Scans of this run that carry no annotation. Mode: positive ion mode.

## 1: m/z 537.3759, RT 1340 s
#mz	height
219.1749	100
201.1636	22
189.0917	19
220.1783	14
159.1170	12
161.1347	10
301.2137	8
221.1512	7
85.0656	5
175.1149	4
149.1121	4
177.1196	4
177.1659	4
283.2140	4

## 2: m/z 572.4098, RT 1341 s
#mz	height
219.1730	100
220.1797	20
237.1841	14
159.1149	11
201.1607	10
301.2189	7
189.0937	6
238.1870	5
181.1226	4
131.0876	4
163.1103	4
221.1802	3
519.4479	3
319.2267	3

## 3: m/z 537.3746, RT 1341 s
#mz	height
219.1751	100
201.1614	23
220.1802	16
189.0897	14
301.2137	10
159.1166	9
161.1334	7
85.0632	6
177.1609	4
202.1710	4
175.1478	4
162.1336	3
190.0936	3
177.1289	3

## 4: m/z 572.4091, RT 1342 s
#mz	height
219.1761	100
201.1639	17
220.1788	13
237.1839	12
301.2325	9
159.1196	7
177.1289	7
189.0905	6
238.1820	4
302.2184	4
163.1352	3
163.1627	3
191.1432	3
107.0831	3

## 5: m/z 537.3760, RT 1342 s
#mz	height
219.1738	100
220.1771	19
201.1635	18
159.1187	12
161.1310	10
189.0917	10
301.2125	9
177.1293	7
105.0690	7
202.1713	6
177.1583	4
191.1809	4
85.0654	3
145.0996	3

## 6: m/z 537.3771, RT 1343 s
#mz	height
219.1739	100
201.1649	22
220.1797	20
159.1155	13
189.0890	12
161.1338	8
301.2165	7
175.1471	6
133.1009	5
519.3780	4
191.1797	4
177.1271	4
177.1604	4
203.1098	4

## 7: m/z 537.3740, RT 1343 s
#mz	height
219.1745	100
201.1631	27
220.1765	18
159.1153	17
189.0881	12
161.1297	9
85.0634	7
175.1451	6
301.2169	6
177.1646	4
177.1253	4
202.1649	4
133.1007	4
105.0685	4

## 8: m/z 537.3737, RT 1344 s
#mz	height
219.1736	100
201.1635	20
220.1774	12
189.0897	8
159.1187	8
301.2172	7
175.1458	5
161.1323	5
177.1279	5
85.0653	4
177.1596	4
133.1011	4
519.3972	3
175.0689	3

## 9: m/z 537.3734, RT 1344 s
#mz	height
219.1731	100
201.1635	17
189.0921	14
220.1778	13
159.1166	10
145.0995	7
161.1330	7
202.1659	7
85.0636	6
301.2107	5
177.1230	4
175.1464	4
319.2232	4
163.1130	4

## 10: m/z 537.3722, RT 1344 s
#mz	height
219.1739	100
201.1632	22
220.1766	21
189.0912	12
159.1168	12
301.2204	7
161.1350	7
163.1443	5
145.1005	5
85.0636	5
191.1752	5
177.1583	5
119.0806	4
147.1183	4

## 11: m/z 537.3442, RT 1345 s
#mz	height
219.1726	100
201.1655	19
220.1766	19
159.1152	14
189.0876	7
161.1332	6
301.2156	5
519.3896	5
177.1277	4
145.1027	4
202.1674	4
95.0825	3
133.1009	3
190.0943	3

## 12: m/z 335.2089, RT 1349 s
#mz	height
205.0856	100
161.0971	40
191.0711	29
206.0886	19
187.0719	18
147.0781	8
219.1030	6
162.1603	6
165.0541	5
175.1039	5
177.0532	5
207.0930	5
189.1000	4
146.0680	4

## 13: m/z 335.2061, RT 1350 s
#mz	height
205.0853	100
161.0958	61
206.0891	25
187.0726	21
219.1026	16
191.0716	15
147.0797	14
162.1026	11
71.0812	10
177.0533	10
175.1061	7
133.0663	7
69.0972	5
173.0631	5

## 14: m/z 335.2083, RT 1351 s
#mz	height
205.0862	100
161.0957	34
187.0693	30
191.0706	18
206.0950	15
219.0985	13
177.0541	9
133.0608	7
189.0923	6
165.0456	6
162.0983	6
188.0794	6
155.0300	5
225.1190	5

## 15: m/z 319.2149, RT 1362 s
#mz	height
189.0912	100
145.0997	72
203.1039	17
190.0963	14
117.0712	10
146.1061	10
173.0925	10
131.0855	9
175.0808	8
171.0792	7
161.0648	7
159.1149	4
91.0556	4
137.1320	3

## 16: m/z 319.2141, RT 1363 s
#mz	height
189.0899	100
145.1004	76
117.0692	17
190.0939	14
175.0765	12
131.0841	11
203.1082	11
173.0983	9
171.0801	6
159.1157	5
146.1075	5
161.0599	5
143.0867	5
105.0710	4

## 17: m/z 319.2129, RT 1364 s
#mz	height
189.0910	100
145.1010	73
175.0778	15
190.0930	15
117.0708	13
203.1065	12
131.0853	11
173.0931	8
171.0785	7
146.1065	6
105.0690	4
143.0874	4
161.0603	4
159.1145	4

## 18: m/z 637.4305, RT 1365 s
#mz	height
301.2150	100
189.0901	60
319.2259	58
302.2199	29
320.2320	12
203.1062	9
190.0947	8
299.2082	8
300.1856	6
175.0780	5
204.1041	4
145.1030	3
494.2807	3
513.6877	3

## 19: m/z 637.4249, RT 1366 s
#mz	height
301.2168	100
189.0904	65
319.2263	40
302.2156	25
203.1038	9
320.2251	9
190.0965	8
303.2189	5
299.1999	5
301.3597	4
191.1149	4
175.0677	4
321.2063	3
319.3575	3

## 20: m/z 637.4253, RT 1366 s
#mz	height
301.2165	100
319.2254	46
189.0920	42
302.2196	21
190.0967	13
320.2342	9
299.1973	9
145.0991	6
257.2266	5
203.1083	4
175.0677	4
245.1703	4
300.2044	3
161.0939	3

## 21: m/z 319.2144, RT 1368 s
#mz	height
189.0908	100
145.1012	67
175.0754	15
190.0970	12
131.0851	10
203.1032	10
117.0694	9
146.1041	7
173.0949	7
161.0598	6
159.1185	5
171.0812	5
91.0552	4
176.0781	3

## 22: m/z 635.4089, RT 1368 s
#mz	height
301.2149	100
299.1990	77
189.0916	60
319.2309	41
302.2188	25
317.2131	22
300.2033	20
203.1069	15
633.4053	14
318.2186	13
243.1342	9
187.0737	8
175.0771	7
617.4044	6

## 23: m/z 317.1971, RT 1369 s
#mz	height
189.0912	100
145.1002	67
175.0758	18
203.1040	12
117.0713	10
131.0827	9
171.0830	7
173.0956	6
190.0927	5
161.0610	4
143.0878	4
159.1161	3
171.1152	3
130.0800	3

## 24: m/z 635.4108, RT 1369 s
#mz	height
299.1988	100
301.2154	83
189.0905	43
319.2289	36
317.2103	33
300.1997	26
190.0892	10
175.0752	10
633.4153	10
243.1315	9
302.2396	9
217.1182	7
318.2289	7
203.0986	6

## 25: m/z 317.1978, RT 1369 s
#mz	height
189.0894	100
145.1004	61
131.0868	11
203.1080	11
117.0712	10
175.0770	10
105.0677	8
161.0610	7
171.0776	6
173.0970	5
190.0916	4
143.0845	4
149.0658	2
239.2099	2

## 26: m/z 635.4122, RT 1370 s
#mz	height
299.2002	100
301.2182	64
317.2141	58
300.2054	30
189.0923	29
319.2310	23
633.4052	14
243.1414	13
302.2272	13
175.0739	12
203.1033	12
318.2151	11
190.0959	9
320.2368	9

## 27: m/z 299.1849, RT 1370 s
#mz	height
145.1008	100
189.0898	37
117.0697	27
131.0850	16
175.0774	10
171.0808	9
173.0948	8
143.0868	8
203.1046	7
159.1141	7
91.0539	7
105.0679	6
129.0691	6
130.0769	5

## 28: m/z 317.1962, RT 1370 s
#mz	height
189.0924	100
145.1011	70
175.0743	20
203.1081	14
117.0695	10
131.0857	9
171.0796	8
190.0900	7
173.0924	7
159.1146	6
143.0842	6
161.0590	5
189.1591	5
91.0557	4

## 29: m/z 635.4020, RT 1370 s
#mz	height
299.1997	100
301.2158	41
317.2058	33
189.0917	22
243.1420	19
319.2247	13
300.2065	11
633.3951	10
217.1181	8
302.2105	7
318.2073	7
320.2291	6
175.0742	6
356.3561	6

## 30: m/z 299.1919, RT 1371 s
#mz	height
145.1008	100
189.0932	31
117.0692	21
131.0841	15
91.0559	13
173.0992	9
171.0834	9
143.0858	8
161.0652	7
161.0966	5
146.1068	5
203.1072	5
159.1239	5
185.0915	5

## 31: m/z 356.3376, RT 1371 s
#mz	height
62.0605	100
338.3422	28
71.0843	27
339.3252	22
81.0696	19
95.0853	17
67.0539	15
97.0979	12
85.1012	12
109.0998	7
83.0866	6
72.0867	5
161.1321	5
137.1380	5

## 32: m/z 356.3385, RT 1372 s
#mz	height
62.0603	100
85.0994	27
339.3195	21
71.0863	20
338.3445	15
95.0876	11
97.0997	10
109.1035	9
83.0864	9
81.0701	7
151.1557	6
64.0694	6
229.0974	6

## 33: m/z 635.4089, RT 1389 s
#mz	height
299.2012	100
317.2091	38
301.2170	32
189.0864	29
300.1994	22
300.2480	13
319.2259	10
318.2066	9
175.0730	6
203.1065	6
302.2296	6
203.1474	6
243.1383	6
187.0841	6

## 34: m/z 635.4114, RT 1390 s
#mz	height
299.1988	100
317.2103	25
300.2020	23
301.2119	21
189.0921	16
319.2138	10
175.0729	9
318.2172	6
187.0713	6
302.2135	5

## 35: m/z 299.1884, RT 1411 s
#mz	height
243.1390	100
143.0844	82
225.1267	72
131.0853	58
175.0751	58
187.0784	47
215.1029	39
145.1035	32
189.0889	31
157.1006	27
201.0910	27
203.1028	27
173.0569	24
117.0672	20

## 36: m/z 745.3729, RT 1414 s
#mz	height
217.1593	100
196.1278	79

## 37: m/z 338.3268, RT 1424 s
#mz	height
83.0840	100
97.1006	97
69.0688	85
111.1168	61
100.0749	46
114.0919	43
95.0854	42
121.0981	42
81.0705	40
109.1017	37
135.1175	35
128.1092	33
97.0652	31
125.0962	29

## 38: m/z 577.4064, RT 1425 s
#mz	height
559.4153	100
189.0898	80
560.4147	53
173.0949	25
541.3928	20
259.2001	19
257.1907	18
190.0934	17
145.1009	17
203.1043	13
283.2032	13
542.4050	12
241.1975	10
561.4146	10

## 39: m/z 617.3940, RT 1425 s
#mz	height
599.4045	100
600.4186	80
259.2045	41
83.0510	35

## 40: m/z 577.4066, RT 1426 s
#mz	height
559.4104	100
189.0903	74
560.4186	59
173.0982	20
541.3995	19
257.1893	16
259.2031	15
145.1000	13
203.1079	13
283.2112	13
187.1062	12
277.2122	12
561.4280	11
301.2165	10

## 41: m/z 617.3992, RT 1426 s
#mz	height
599.4080	100
600.4069	81
289.1935	29
598.4533	27
247.1663	26

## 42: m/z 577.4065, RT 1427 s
#mz	height
559.4141	100
189.0901	57
560.4225	47
257.1870	19
541.3980	16
283.2068	14
277.2219	12
301.2133	12
173.0996	11
259.2085	10
147.1185	9
145.1030	9
161.1316	8
542.4127	8

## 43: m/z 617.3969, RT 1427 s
#mz	height
599.4138	100
600.4227	92
599.4910	51
338.3607	45

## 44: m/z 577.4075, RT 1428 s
#mz	height
559.4136	100
189.0898	58
560.4146	41
259.2056	20
541.3945	16
283.2047	13
173.0960	12
277.2177	11
301.2136	11
145.1019	11
257.1882	9
561.4202	8
275.1998	7
542.4058	7

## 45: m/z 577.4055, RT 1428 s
#mz	height
559.4136	100
189.0917	49
560.4196	41
173.0944	21
541.4017	14
277.2148	14
145.1016	12
259.2032	11
257.1912	10
203.1065	9
283.2052	9
301.2133	9
241.1958	9
561.4174	8

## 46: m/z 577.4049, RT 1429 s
#mz	height
559.4124	100
189.0900	60
560.4153	52
541.4035	17
257.1909	16
259.2032	16
173.0939	16
283.2026	12
277.2112	11
145.0995	10
561.4250	10
203.1084	8
175.0778	7
147.1154	6

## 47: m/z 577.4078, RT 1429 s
#mz	height
559.4131	100
189.0903	47
560.4195	44
259.2060	19
257.1882	18
541.3995	15
173.0952	13
145.1012	12
277.2145	11
283.2086	11
147.1169	9
301.2191	8
241.2067	7
187.1134	7

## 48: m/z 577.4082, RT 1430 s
#mz	height
559.4143	100
189.0918	51
560.4147	44
173.0947	19
541.4005	16
259.2048	13
257.1904	13
283.2029	12
145.1004	10
277.2171	8
542.4155	8
241.1960	7
190.0925	6
203.1048	6

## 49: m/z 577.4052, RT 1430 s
#mz	height
559.4121	100
189.0911	60
560.4140	49
173.0955	18
259.2038	17
257.1910	15
145.1011	12
541.4034	12
190.0934	10
277.2152	10
241.1935	9
203.1069	9
283.2050	8
542.4053	8

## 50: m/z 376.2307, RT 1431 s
#mz	height
302.1837	100
292.2051	86
293.1899	65
294.1865	65
303.1856	57
275.1797	48
92.0524	44
219.1391	37
209.1268	35

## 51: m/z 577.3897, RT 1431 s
#mz	height
559.4109	100
189.0916	49
560.4154	45
173.0959	23
541.3981	21
257.1889	18
259.2058	16
283.2061	14
241.1947	13
277.2153	12
175.0751	11
561.4227	11
145.1047	11
542.3975	10

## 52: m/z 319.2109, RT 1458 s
#mz	height
189.0925	100
145.1009	51
175.0755	17
203.1026	11
117.0719	11
131.0901	10
190.0972	7
146.1009	5
161.0579	5
173.0901	5
91.0530	5
143.0882	4
176.0803	3
160.1111	3

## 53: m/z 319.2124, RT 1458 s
#mz	height
189.0907	100
145.1010	55
146.1025	15
190.0925	13
117.0689	13
175.0737	12
203.1077	10
131.0862	7
173.0959	7
159.1157	6
171.0798	5
105.0739	4
161.0568	3
143.0839	3

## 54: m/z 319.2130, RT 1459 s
#mz	height
189.0909	100
145.1009	58
175.0776	18
190.0946	15
173.0966	11
117.0707	11
203.1084	9
131.0853	8
146.1044	5
159.1172	4
161.0599	4
171.0810	4
118.0727	4
143.0876	4

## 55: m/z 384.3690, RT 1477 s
#mz	height
62.0594	100
367.3624	22
85.1006	21
366.3799	21
97.1008	14
71.0845	12
95.0901	10
368.3568	10
99.1160	9
127.1545	7
81.0673	7
109.1013	6
83.0919	6
67.0560	6

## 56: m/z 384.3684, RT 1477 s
#mz	height
62.0593	100
71.0849	29
367.3535	27
85.1010	16
368.3696	11
99.1137	9
81.0687	9
97.1010	8
95.0825	8
366.3774	8
113.1311	7
83.0866	7
109.1030	6
86.1067	5

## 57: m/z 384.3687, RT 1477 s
#mz	height
62.0606	100
367.3555	35
71.0856	27
85.0998	18
81.0711	17
366.3735	16
95.0859	14
83.0837	12
368.3708	9
63.0632	6
69.0684	5
123.1169	5
97.0992	5
109.1041	4

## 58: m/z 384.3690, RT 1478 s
#mz	height
62.0598	100
85.1002	29
367.3561	25
71.0869	25
95.0859	18
366.3679	16
81.0692	13
109.1011	9
368.3608	8
83.0850	7
99.1142	6
137.1335	5
111.1138	5
141.1647	4

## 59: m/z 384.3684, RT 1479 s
#mz	height
62.0599	100
71.0839	23
367.3581	21
85.1009	16
366.3694	15
95.0856	13
81.0686	10
368.3750	5
63.0665	5
67.0528	5
109.1017	5
69.0676	5
97.1003	4
99.1183	4

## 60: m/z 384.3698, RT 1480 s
#mz	height
62.0602	100
367.3559	21
71.0855	15
85.1008	13
95.0857	13
366.3684	11
81.0692	9
97.0998	6
109.1019	5
83.0851	5
99.1171	4
67.0548	4
69.0692	3
368.3478	3

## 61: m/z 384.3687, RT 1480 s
#mz	height
62.0599	100
71.0853	26
367.3567	25
85.1001	15
366.3706	15
95.0861	9
81.0698	9
109.0995	9
368.3640	7
83.0847	6
97.1015	5
99.1182	4
123.1178	4
67.0551	4

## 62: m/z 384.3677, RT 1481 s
#mz	height
62.0602	100
366.3727	19
71.0845	16
85.1021	14
367.3625	13
95.0850	10
97.1002	9
81.0678	8
67.0536	8
109.1012	8
368.3614	8
83.0848	7
63.0621	6
69.0692	6

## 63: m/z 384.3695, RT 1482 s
#mz	height
62.0597	100
367.3620	25
71.0851	25
85.1011	23
366.3693	20
95.0874	15
81.0702	10
83.0859	9
109.1020	8
97.1018	5
368.3610	5
99.1193	5
67.0531	5
123.1179	4

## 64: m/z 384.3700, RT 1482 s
#mz	height
62.0603	100
367.3667	17
71.0853	15
97.1016	15
85.1003	15
366.3649	15
95.0857	14
368.3620	9
99.1174	7
83.0826	7
63.0631	7
123.1142	5
81.0705	5
69.0722	4

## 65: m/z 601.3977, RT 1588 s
#mz	height
299.2097	100
310.2757	74
432.0553	64

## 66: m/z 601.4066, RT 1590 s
#mz	height
601.4125	100
299.2000	10
588.4310	5

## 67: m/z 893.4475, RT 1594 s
#mz	height
893.4827	100
893.7008	5

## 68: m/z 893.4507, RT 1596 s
#mz	height
893.4763	100

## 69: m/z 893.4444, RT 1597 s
#mz	height
861.4316	100

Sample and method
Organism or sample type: Eremophila biserrata
Acquired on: micrOTOF-Q II
Material: leaf extract
Phylogenetic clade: h14
Setting: eremean
Dataset: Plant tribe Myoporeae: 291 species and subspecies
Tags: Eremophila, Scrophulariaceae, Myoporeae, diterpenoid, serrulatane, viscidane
